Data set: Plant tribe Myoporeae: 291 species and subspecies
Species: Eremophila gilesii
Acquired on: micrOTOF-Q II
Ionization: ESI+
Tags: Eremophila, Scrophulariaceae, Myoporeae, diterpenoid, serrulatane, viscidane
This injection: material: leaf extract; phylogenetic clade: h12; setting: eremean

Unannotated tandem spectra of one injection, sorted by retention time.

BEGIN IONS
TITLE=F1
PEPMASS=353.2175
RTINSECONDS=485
81.0696 51
93.0695 63
95.0855 100
107.0851 78
109.1008 72
119.0861 58
121.1006 58
123.1172 40
133.1008 70
145.1012 42
147.1159 58
159.1162 40
161.1320 39
199.1468 38
END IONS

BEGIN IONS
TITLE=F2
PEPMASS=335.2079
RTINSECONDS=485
69.0687 44
81.0699 92
83.0844 53
93.0685 80
95.0854 100
107.0852 77
109.1011 76
119.0856 60
121.1003 69
123.1165 56
133.1030 47
147.1169 76
185.1305 40
301.2153 43
END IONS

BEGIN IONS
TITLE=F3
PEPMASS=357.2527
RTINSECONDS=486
81.0694 57
93.0699 65
95.0852 100
105.0690 52
107.0847 82
109.1003 73
119.0854 47
121.1017 85
123.1179 46
133.0997 46
135.1183 59
145.1014 42
147.1164 86
159.1153 35
END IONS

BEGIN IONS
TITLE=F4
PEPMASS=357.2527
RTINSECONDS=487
81.0698 65
93.0701 68
95.0868 98
107.0851 90
109.1004 74
111.0808 52
119.0849 70
121.1010 100
133.1004 63
137.0954 56
145.1018 44
147.1162 43
185.1292 45
263.2009 48
END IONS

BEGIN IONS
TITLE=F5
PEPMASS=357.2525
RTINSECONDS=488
81.0699 88
93.0707 43
95.0850 100
105.0702 38
107.0856 60
109.0998 47
111.0796 50
119.0847 40
121.1015 88
125.0960 53
133.1006 49
135.1183 42
137.0945 62
147.1171 40
END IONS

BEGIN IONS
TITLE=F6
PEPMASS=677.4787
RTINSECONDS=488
167.1071 3
301.2096 5
305.2460 28
306.2524 6
307.2277 5
319.2242 22
320.2318 7
323.2588 91
324.2634 27
325.2580 4
337.2357 100
338.2395 25
355.2474 16
356.2538 5
END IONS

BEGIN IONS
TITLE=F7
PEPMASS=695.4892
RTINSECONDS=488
109.0968 3
287.2401 3
305.2470 46
306.2487 9
319.2324 8
323.2579 100
324.2621 24
325.2688 3
337.2372 54
338.2410 15
341.2675 44
342.2665 10
355.2461 12
356.2565 4
END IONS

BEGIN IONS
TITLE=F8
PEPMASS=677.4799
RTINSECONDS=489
301.2215 4
305.2462 33
306.2498 8
307.2272 7
319.2275 25
320.2286 5
323.2569 100
324.2580 21
325.2517 5
337.2372 86
338.2384 19
339.2455 4
355.2510 15
356.2436 3
END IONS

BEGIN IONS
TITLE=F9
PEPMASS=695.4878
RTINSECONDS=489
287.2402 4
305.2450 44
306.2519 10
307.2503 3
319.2310 10
323.2576 100
324.2608 26
337.2367 60
338.2390 12
341.2693 31
342.2686 9
343.2714 4
355.2416 9
371.2437 4
END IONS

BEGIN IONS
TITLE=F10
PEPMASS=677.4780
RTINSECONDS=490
95.0820 3
287.2323 3
301.2110 5
305.2473 30
306.2498 5
307.2306 6
319.2247 24
320.2353 8
323.2566 100
324.2615 20
325.2546 4
337.2378 91
338.2373 21
355.2467 18
END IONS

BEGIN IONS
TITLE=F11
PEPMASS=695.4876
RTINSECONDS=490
305.2478 34
306.2509 11
307.2233 3
319.2334 13
320.2283 4
323.2577 100
324.2608 25
337.2365 56
338.2422 18
341.2674 35
342.2670 10
353.2298 4
355.2544 12
356.2458 4
END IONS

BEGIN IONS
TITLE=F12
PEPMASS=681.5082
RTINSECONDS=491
207.0604 3
287.2363 4
305.2470 51
306.2550 15
307.2310 4
308.2725 2
319.2293 3
323.2579 100
324.2608 20
325.2665 4
337.2459 4
338.2365 4
341.2715 37
342.2694 14
END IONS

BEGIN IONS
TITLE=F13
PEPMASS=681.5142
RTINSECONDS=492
217.1991 3
269.2586 3
287.2411 5
305.2462 56
306.2513 15
307.2237 6
314.2225 3
323.2586 100
324.2607 22
325.2579 5
337.2482 3
341.2621 22
342.2688 6
356.2532 3
END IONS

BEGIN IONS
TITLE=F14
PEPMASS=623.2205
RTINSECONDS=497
149.0972 8
161.0809 3
175.0382 6
175.0943 4
207.0648 100
208.0656 16
223.1272 3
325.1353 4
326.1271 3
383.0960 12
383.1691 4
384.0822 4
386.0076 4
399.1637 5
END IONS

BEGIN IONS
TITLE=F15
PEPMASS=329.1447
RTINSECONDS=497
79.0548 7
81.0336 9
81.0684 12
85.0281 13
93.0337 11
93.0699 17
97.0309 8
109.0299 7
111.0443 9
121.1018 30
127.0364 9
149.0965 100
150.1000 9
167.1044 8
END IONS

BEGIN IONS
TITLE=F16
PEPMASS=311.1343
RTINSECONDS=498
69.0309 9
79.0544 22
85.0260 9
93.0696 52
94.0755 7
97.0264 10
97.0626 6
111.0442 6
121.1021 37
123.1202 6
127.0382 9
149.0971 100
150.0956 5
167.1061 6
END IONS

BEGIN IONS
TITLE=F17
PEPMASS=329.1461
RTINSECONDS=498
69.0319 7
79.0534 9
81.0341 16
81.0679 22
85.0271 16
93.0352 9
93.0696 35
97.0258 11
109.0296 9
121.1018 31
127.0418 9
149.0966 100
150.1002 8
167.1075 16
END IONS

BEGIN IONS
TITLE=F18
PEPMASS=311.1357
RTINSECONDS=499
69.0330 9
79.0540 16
81.0317 15
81.0683 7
85.0276 15
93.0283 8
93.0708 82
99.0422 9
111.0413 8
121.0996 48
127.0396 14
149.0967 100
150.0998 7
167.1069 16
END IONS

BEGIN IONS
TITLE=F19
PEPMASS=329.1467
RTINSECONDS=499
79.0518 16
81.0337 14
81.0678 27
85.0278 10
93.0350 10
93.0693 21
97.0297 7
109.0279 7
121.1027 24
127.0389 8
149.0958 100
150.1002 12
167.1066 13
237.0706 7
END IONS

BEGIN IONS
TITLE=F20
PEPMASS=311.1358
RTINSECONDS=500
69.0345 8
79.0547 23
81.0322 10
85.0279 16
91.0546 11
93.0704 63
97.0254 9
109.0284 7
111.0382 6
121.0999 33
131.0826 8
149.0960 100
150.0962 18
167.1056 12
END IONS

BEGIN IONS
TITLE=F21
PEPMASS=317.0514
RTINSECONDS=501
105.0689 6
107.0886 6
119.0851 5
121.1052 8
133.1014 6
163.1232 4
168.0042 5
173.1359 5
177.1848 5
185.1349 6
190.1407 5
197.1239 8
302.0405 100
303.0536 16
END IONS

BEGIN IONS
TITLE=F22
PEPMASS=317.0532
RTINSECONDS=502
95.0852 7
107.0828 8
109.1041 6
119.0854 8
123.0768 10
133.1006 7
147.1161 7
168.0165 8
169.1004 6
173.0987 7
176.1696 6
195.1107 6
302.0406 100
303.0451 15
END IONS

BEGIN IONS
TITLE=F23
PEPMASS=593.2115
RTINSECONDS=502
145.0304 6
149.0953 20
150.0965 5
177.0550 100
178.0554 11
207.0635 4
223.1349 5
241.1403 5
251.0894 4
325.1284 6
353.0826 18
399.1664 11
427.1238 3
427.1885 3
END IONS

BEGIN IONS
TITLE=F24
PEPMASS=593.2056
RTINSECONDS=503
145.0283 5
149.0974 10
177.0544 100
178.0569 15
179.0562 3
207.0692 3
223.1336 6
251.0916 4
325.1234 7
353.0887 14
354.0865 4
399.1652 12
399.2281 3
427.1088 4
END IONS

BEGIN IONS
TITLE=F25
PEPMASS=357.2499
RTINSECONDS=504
81.0690 73
93.0709 60
95.0850 78
107.0864 59
109.1024 62
121.1008 100
123.1162 49
133.1019 38
135.1169 37
137.0954 43
137.1298 39
139.1119 37
145.1019 39
173.1308 41
END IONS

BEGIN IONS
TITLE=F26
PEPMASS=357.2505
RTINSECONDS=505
81.0690 60
93.0702 73
95.0850 83
107.0841 71
109.0998 72
119.0845 57
121.1005 100
123.1166 55
133.1016 39
135.1175 48
137.0983 44
137.1304 39
139.1109 32
147.1155 40
END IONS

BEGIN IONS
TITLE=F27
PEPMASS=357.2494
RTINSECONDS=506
81.0692 76
93.0698 96
95.0859 94
105.0698 42
107.0852 68
109.1015 67
119.0840 57
121.1006 100
123.1161 94
133.1017 54
135.1170 46
137.1314 48
145.0979 41
147.1176 43
END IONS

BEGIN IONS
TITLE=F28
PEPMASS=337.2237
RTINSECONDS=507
81.0690 84
83.0854 40
93.0700 79
95.0850 100
107.0849 69
109.1007 73
121.1004 64
123.1144 38
133.1011 47
145.1013 42
147.1179 61
173.1314 46
185.1285 34
301.2099 46
END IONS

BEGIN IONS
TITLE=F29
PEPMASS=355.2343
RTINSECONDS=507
81.0696 75
93.0705 76
95.0855 100
107.0860 92
109.1006 75
119.0852 59
121.1010 79
123.1163 52
133.1024 52
145.1010 51
147.1167 78
161.1319 46
173.1316 58
301.2163 51
END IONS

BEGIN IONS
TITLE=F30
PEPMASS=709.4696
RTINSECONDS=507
301.2161 3
319.2273 13
320.2312 3
337.2363 100
338.2406 22
339.2494 4
355.2472 60
356.2499 13
357.2616 6
END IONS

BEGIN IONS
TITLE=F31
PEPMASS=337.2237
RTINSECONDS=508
81.0697 71
83.0848 52
93.0708 77
95.0852 100
107.0850 60
109.1007 69
119.0842 38
121.1005 59
123.1160 40
133.0991 44
147.1175 64
149.1321 35
159.1200 30
161.1319 40
END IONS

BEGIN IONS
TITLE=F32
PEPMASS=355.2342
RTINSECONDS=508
81.0699 49
93.0696 59
95.0852 100
105.0693 34
107.0853 59
109.1011 64
119.0843 51
121.1012 56
123.1163 56
133.1010 46
135.1155 42
147.1158 52
161.1323 36
301.2151 51
END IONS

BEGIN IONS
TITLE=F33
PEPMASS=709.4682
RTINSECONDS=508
301.2133 3
319.2266 16
320.2282 3
337.2368 100
338.2397 20
339.2448 3
355.2471 66
356.2503 13
357.2578 3
END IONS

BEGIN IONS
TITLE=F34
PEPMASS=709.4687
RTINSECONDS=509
301.2148 3
319.2262 14
320.2297 3
337.2365 100
338.2399 21
339.2451 3
355.2472 66
356.2495 14
END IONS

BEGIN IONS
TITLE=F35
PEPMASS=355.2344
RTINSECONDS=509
81.0691 56
93.0701 67
95.0847 100
107.0859 72
109.1002 71
119.0846 43
121.1008 59
123.1170 58
133.1012 39
135.1170 38
145.1010 37
147.1170 68
173.1332 34
301.2149 56
END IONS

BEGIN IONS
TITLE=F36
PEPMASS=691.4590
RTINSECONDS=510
301.2144 4
319.2272 24
320.2338 7
337.2362 100
338.2416 23
339.2394 5
355.2461 18
356.2491 5
357.2670 3
END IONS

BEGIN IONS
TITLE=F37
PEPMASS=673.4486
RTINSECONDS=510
299.1930 4
301.2178 7
317.1641 5
319.2262 36
320.2325 9
321.2722 4
323.2907 4
337.2364 100
338.2410 25
339.2558 7
END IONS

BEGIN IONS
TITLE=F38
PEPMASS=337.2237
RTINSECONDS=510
69.0692 39
81.0694 100
83.0847 58
93.0700 82
95.0854 90
97.1009 46
105.0698 47
107.0848 97
109.1012 72
119.0853 53
121.1004 68
123.1160 62
133.1008 46
147.1174 64
END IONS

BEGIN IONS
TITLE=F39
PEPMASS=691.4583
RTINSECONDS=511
169.1227 2
301.2144 5
319.2262 20
320.2315 4
337.2376 100
338.2396 36
339.2415 4
355.2461 22
356.2506 5
END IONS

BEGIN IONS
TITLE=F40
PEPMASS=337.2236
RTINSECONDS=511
81.0697 76
83.0855 45
93.0699 72
95.0855 100
105.0688 38
107.0848 85
109.1010 59
119.0844 63
121.1001 46
123.1164 63
133.1020 38
147.1168 59
173.1327 37
301.2149 37
END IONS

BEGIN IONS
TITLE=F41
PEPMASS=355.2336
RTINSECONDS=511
81.0691 68
83.0856 34
93.0698 65
95.0856 97
107.0857 100
109.1009 71
119.0855 46
121.1006 63
123.1164 79
133.1010 49
147.1170 65
161.1314 37
301.2153 51
319.2251 34
END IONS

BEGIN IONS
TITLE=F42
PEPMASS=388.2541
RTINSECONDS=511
107.0858 38
109.0999 6
121.1005 6
123.1161 77
124.1201 13
151.1132 30
163.0750 10
169.1230 100
170.1245 14
195.0977 6
271.2064 5
299.1978 6
317.2092 12
335.2208 10
END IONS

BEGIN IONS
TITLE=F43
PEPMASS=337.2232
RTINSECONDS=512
81.0689 75
83.0847 61
93.0689 86
95.0859 100
105.0697 44
107.0856 91
109.1012 94
119.0847 49
121.1015 60
123.1167 64
133.1017 37
135.1155 42
147.1156 58
161.1337 40
END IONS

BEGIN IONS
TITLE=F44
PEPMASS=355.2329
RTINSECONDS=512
81.0697 60
93.0703 70
95.0848 97
107.0857 100
109.1009 72
119.0852 47
121.1011 56
123.1166 96
133.1001 52
135.1168 41
147.1171 56
149.1324 35
161.1315 38
301.2141 59
END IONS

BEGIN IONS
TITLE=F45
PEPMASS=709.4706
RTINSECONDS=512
301.2150 4
319.2265 16
320.2285 4
337.2363 100
338.2392 19
339.2438 3
355.2477 81
356.2506 16
357.2576 2
END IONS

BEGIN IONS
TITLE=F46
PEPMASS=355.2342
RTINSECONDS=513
81.0693 62
93.0696 54
95.0861 85
107.0850 100
109.1010 67
119.0852 46
121.1007 67
123.1169 91
133.1011 55
135.1160 36
147.1159 48
159.1166 37
161.1327 37
301.2149 58
END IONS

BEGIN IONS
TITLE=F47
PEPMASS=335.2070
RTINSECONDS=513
81.0697 50
83.0843 54
93.0706 50
95.0848 67
107.0847 100
109.1013 61
119.0827 39
121.1007 50
123.1163 51
131.0856 31
133.1001 30
135.1141 34
145.0995 29
147.1171 41
END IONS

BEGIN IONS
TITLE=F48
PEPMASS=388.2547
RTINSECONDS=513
107.0853 30
119.0828 5
123.1163 75
124.1221 5
151.1118 25
163.1088 6
169.1212 100
170.1231 8
173.1295 4
195.0996 4
289.2142 6
299.1966 5
317.2108 9
335.2235 11
END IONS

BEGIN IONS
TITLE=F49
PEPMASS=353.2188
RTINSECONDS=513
81.0695 36
93.0696 43
95.0849 57
105.0699 22
107.0854 90
109.1019 37
119.0856 23
121.1009 36
123.1163 100
133.1013 32
147.1164 32
151.1103 33
169.1205 24
301.2152 34
END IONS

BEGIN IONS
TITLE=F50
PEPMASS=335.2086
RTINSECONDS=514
81.0704 47
83.0877 30
93.0722 55
95.0863 44
105.0696 43
107.0845 100
109.1010 68
119.0845 47
121.1008 31
123.1185 45
133.1023 29
147.1151 43
159.1198 34
301.2175 35
END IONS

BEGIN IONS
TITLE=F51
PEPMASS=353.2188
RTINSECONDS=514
81.0700 29
93.0692 37
95.0853 41
107.0849 83
109.1011 44
119.0839 33
121.1013 38
123.1161 100
133.1007 32
145.0998 22
147.1163 26
151.1126 31
159.1147 24
301.2165 27
END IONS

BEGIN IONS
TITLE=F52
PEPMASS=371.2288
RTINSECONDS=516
81.0704 91
93.0696 78
95.0842 88
107.0850 100
109.1021 78
119.0851 76
121.1005 75
123.1159 47
133.1005 48
135.1166 64
145.1029 42
161.1342 42
163.1481 41
301.2132 65
END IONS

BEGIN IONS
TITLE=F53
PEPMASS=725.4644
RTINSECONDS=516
137.0987 4
301.2124 6
319.2281 16
320.2341 5
324.2816 5
335.2137 6
337.2372 44
338.2445 11
355.2469 57
356.2487 18
357.2617 10
371.2404 100
372.2450 25
373.2622 4
END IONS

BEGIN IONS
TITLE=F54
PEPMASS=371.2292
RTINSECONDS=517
81.0696 78
93.0705 92
95.0848 100
105.0691 48
107.0857 91
109.1007 87
119.0833 69
121.1019 83
123.1170 87
131.0853 45
133.1008 54
135.1167 46
147.1157 60
301.2139 56
END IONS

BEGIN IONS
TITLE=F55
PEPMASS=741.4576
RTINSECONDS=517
319.2292 4
337.2351 13
353.2299 2
371.2419 100
372.2459 21
END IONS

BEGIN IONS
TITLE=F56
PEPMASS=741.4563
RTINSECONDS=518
123.1146 3
301.2150 3
319.2282 6
337.2371 16
338.2401 3
355.2525 2
371.2429 100
372.2466 20
373.2468 3
END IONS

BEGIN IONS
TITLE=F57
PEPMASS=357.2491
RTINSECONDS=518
69.0692 25
81.0696 56
93.0695 56
95.0851 100
105.0706 39
107.0854 56
109.1018 62
119.0832 46
121.1013 50
123.1153 39
133.0991 28
135.1145 26
145.1001 28
159.1158 28
END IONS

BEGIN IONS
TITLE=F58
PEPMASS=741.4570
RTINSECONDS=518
123.1168 3
301.2153 2
317.2054 2
319.2254 4
337.2385 14
338.2369 4
371.2423 100
372.2460 22
373.2502 3
END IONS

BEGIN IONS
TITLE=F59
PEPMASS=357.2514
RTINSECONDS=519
67.0533 34
69.0680 30
81.0695 100
83.0848 40
93.0690 70
95.0849 88
107.0852 57
109.1015 61
119.0852 40
121.1015 56
123.1177 39
131.0836 34
133.0998 38
135.1163 29
END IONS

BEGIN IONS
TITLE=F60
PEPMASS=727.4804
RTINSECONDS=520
81.0662 7
127.1103 5
305.2504 9
319.2238 11
323.2600 31
337.2383 29
338.2401 13
355.2455 40
356.2564 18
357.2606 37
358.2643 10
371.2424 100
372.2487 24
373.2590 10
END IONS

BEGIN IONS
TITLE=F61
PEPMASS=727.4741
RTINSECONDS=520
305.2481 11
319.2248 9
323.2539 22
337.2358 33
338.2418 15
347.0766 8
355.2453 39
356.2507 19
357.2623 39
358.2586 10
358.3009 6
371.2393 100
372.2539 23
373.2395 6
END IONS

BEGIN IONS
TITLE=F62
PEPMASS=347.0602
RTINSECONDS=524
119.0808 4
135.1139 4
161.0576 4
169.1057 4
244.0472 4
269.1869 4
289.0425 8
314.0361 8
317.0296 56
318.0371 7
331.0471 5
332.0519 100
333.0518 14
334.0574 4
END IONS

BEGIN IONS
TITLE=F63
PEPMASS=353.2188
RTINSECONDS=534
81.0691 60
93.0706 50
95.0863 64
97.1013 39
107.0845 96
109.0997 47
111.0814 31
119.0862 39
121.1012 41
123.1171 100
133.0988 55
135.1166 37
145.0980 48
317.2119 69
END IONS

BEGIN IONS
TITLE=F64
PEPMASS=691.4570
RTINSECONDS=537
127.1110 22
177.0590 16
195.1373 15
303.2286 18
318.2161 9
319.2208 8
321.2483 19
322.2444 10
335.2212 42
339.2493 79
340.2552 24
353.2330 100
354.2399 22
355.2561 8
END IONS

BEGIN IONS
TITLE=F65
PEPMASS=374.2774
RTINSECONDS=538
109.1015 36
123.1172 78
127.1112 88
135.1148 38
159.1157 29
195.1368 40
199.1317 32
263.2003 35
265.1815 38
303.2288 36
321.2457 29
347.0392 43
361.0556 30
362.0629 100
END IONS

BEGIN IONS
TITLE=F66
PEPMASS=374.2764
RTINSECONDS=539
107.0839 30
123.1168 100
127.1117 75
133.1025 52
135.1175 41
177.1242 31
195.1375 44
199.1307 42
245.1930 29
265.1761 41
303.2339 35
321.2461 34
339.2514 29
362.0656 63
END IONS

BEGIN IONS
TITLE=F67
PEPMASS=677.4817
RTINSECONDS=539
107.0831 6
123.1158 13
127.1130 25
151.1097 6
195.1358 6
199.1325 12
265.1767 6
303.2287 14
321.2420 32
322.2439 7
337.2365 10
339.2545 100
340.2578 22
341.2341 6
END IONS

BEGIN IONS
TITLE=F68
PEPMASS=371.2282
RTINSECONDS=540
81.0689 74
93.0686 69
95.0850 100
105.0695 50
107.0864 85
109.1018 71
119.0853 52
121.1002 92
123.1175 74
127.1123 48
133.1015 48
145.1025 43
147.1174 53
301.2144 57
END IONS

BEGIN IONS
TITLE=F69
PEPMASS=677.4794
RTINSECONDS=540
123.1182 7
127.1119 25
169.1232 5
195.1397 5
199.1385 7
265.1841 7
303.2310 12
319.2291 6
321.2411 29
322.2505 8
337.2376 18
338.2442 6
339.2514 100
340.2564 22
END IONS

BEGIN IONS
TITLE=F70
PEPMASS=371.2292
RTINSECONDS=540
81.0703 66
93.0699 76
95.0841 79
107.0862 100
109.1012 68
119.0842 53
121.1008 62
123.1175 83
145.1032 42
147.1173 52
161.1324 44
163.1456 42
301.2155 63
319.2260 45
END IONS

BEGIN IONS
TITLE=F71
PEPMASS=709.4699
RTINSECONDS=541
127.1099 4
319.2261 17
321.2424 10
335.2202 5
337.2368 69
338.2383 11
339.2534 35
340.2531 11
353.2299 4
354.2264 4
371.2413 100
371.3699 3
372.2469 24
373.2402 6
END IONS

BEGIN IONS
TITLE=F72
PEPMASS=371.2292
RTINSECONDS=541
81.0703 68
93.0688 97
95.0852 92
105.0693 55
107.0850 100
109.1003 90
119.0850 68
121.1006 82
123.1165 88
147.1171 56
149.1321 51
161.1312 49
301.2182 79
319.2274 70
END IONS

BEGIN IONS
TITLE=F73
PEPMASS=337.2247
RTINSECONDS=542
81.0699 50
93.0700 63
95.0856 80
105.0700 42
107.0855 86
109.1010 61
119.0851 57
121.1013 57
123.1167 100
133.1009 71
135.1167 51
145.1015 37
147.1169 44
159.1166 35
END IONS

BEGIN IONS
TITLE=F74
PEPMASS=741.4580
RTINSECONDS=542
123.1155 2
319.2297 6
337.2372 35
338.2391 7
339.2558 5
371.2419 100
372.2466 17
373.2445 3
END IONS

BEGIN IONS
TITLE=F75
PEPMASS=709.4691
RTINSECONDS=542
127.1147 4
301.2138 5
319.2230 16
320.2260 8
321.2401 7
337.2377 89
338.2420 22
339.2506 44
340.2520 7
353.2343 6
354.2347 5
355.2508 6
371.2418 100
372.2444 21
END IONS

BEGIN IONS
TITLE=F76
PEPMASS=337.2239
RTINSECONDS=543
81.0696 70
93.0695 79
95.0850 88
105.0691 40
107.0852 84
109.1010 66
119.0847 59
121.1008 54
123.1166 100
133.1010 72
135.1161 45
145.1005 36
147.1159 45
159.1156 40
END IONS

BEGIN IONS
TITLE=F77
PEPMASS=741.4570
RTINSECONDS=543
123.1164 3
319.2280 7
337.2355 28
338.2399 6
339.2498 6
353.2305 2
369.2338 2
371.2428 100
372.2443 21
373.2515 3
END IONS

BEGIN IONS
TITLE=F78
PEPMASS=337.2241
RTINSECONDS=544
81.0694 82
83.0846 50
93.0702 66
95.0860 90
105.0695 53
107.0849 89
109.1008 78
119.0854 56
121.1012 77
123.1163 100
133.1012 72
135.1167 53
145.1002 52
147.1153 56
END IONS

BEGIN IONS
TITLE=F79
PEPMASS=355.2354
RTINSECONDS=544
69.0683 37
81.0695 63
83.0851 42
93.0696 44
95.0860 100
107.0845 59
109.1025 54
119.0840 53
121.1025 38
123.1160 55
135.1148 38
147.1172 46
161.1316 36
301.2162 54
END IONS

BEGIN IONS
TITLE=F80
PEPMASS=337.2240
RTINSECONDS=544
81.0697 75
83.0852 59
93.0703 63
95.0855 100
105.0691 41
107.0856 87
109.1012 75
119.0848 49
121.1008 63
123.1167 91
133.1019 65
135.1170 45
147.1170 68
159.1166 40
END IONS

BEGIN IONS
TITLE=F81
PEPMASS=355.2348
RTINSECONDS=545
81.0694 64
83.0854 72
95.0844 100
105.0700 43
107.0858 84
109.1021 60
119.0855 48
121.1020 67
123.1173 71
133.1022 45
135.1151 45
147.1157 58
149.1321 43
301.2154 70
END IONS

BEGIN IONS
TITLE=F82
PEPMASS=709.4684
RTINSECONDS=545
301.2126 2
319.2263 18
320.2303 4
337.2362 100
338.2409 23
339.2474 3
355.2473 10
356.2509 3
371.2411 5
END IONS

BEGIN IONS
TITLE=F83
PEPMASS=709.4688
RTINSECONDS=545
301.2166 3
319.2256 19
320.2289 4
337.2372 100
338.2389 24
339.2432 3
355.2481 11
356.2499 2
371.2436 3
END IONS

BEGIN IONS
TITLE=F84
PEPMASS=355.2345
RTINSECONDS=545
81.0700 59
83.0844 50
93.0698 49
95.0842 100
107.0862 84
109.1004 78
119.0863 57
121.0997 71
123.1163 54
133.1025 39
135.1152 40
147.1178 50
149.1315 47
301.2176 54
END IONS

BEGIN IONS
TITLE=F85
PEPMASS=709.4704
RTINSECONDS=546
301.2168 2
319.2260 18
320.2314 4
337.2367 100
338.2412 21
339.2438 4
355.2462 11
356.2517 3
371.2448 3
END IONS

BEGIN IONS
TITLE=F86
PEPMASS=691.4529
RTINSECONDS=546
177.0574 5
301.2206 4
307.2356 2
319.2268 24
320.2257 4
335.2157 2
337.2368 100
338.2406 20
339.2498 12
340.2495 2
353.2290 5
355.2428 11
END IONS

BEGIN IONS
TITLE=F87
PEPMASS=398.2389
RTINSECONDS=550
81.0693 18
107.0852 22
123.1173 19
135.1161 25
267.1773 26
269.1903 20
285.1838 67
287.2004 22
295.1697 30
313.1760 100
314.1837 22
327.1928 25
328.1927 15
345.2097 33
END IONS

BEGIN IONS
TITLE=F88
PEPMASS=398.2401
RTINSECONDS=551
93.0717 27
99.0803 24
107.0853 31
135.1174 37
151.1106 26
239.1828 21
267.1753 29
285.1841 53
287.1972 35
295.1712 31
313.1774 100
314.1808 22
331.1890 22
345.2056 25
END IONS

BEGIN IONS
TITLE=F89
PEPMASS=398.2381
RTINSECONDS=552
81.0694 21
93.0702 25
107.0859 19
123.1134 24
135.1156 28
137.0946 20
267.1760 22
269.1931 23
285.1826 51
287.1994 35
295.1667 33
313.1782 100
331.1882 22
345.2063 23
END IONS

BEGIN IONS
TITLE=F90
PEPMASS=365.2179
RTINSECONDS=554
81.0703 38
93.0689 65
107.0850 100
109.1004 41
119.0854 42
133.1005 43
135.1168 50
145.1020 38
147.1142 49
149.0942 39
173.1291 44
269.1894 52
287.2000 79
315.1965 42
END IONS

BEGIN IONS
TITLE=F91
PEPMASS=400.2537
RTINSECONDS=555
107.0852 37
121.0998 19
123.1172 19
135.1182 27
173.1317 20
241.1939 21
269.1875 30
287.1971 56
287.2344 32
297.1840 30
315.1944 60
329.2130 30
347.2205 100
348.2227 34
END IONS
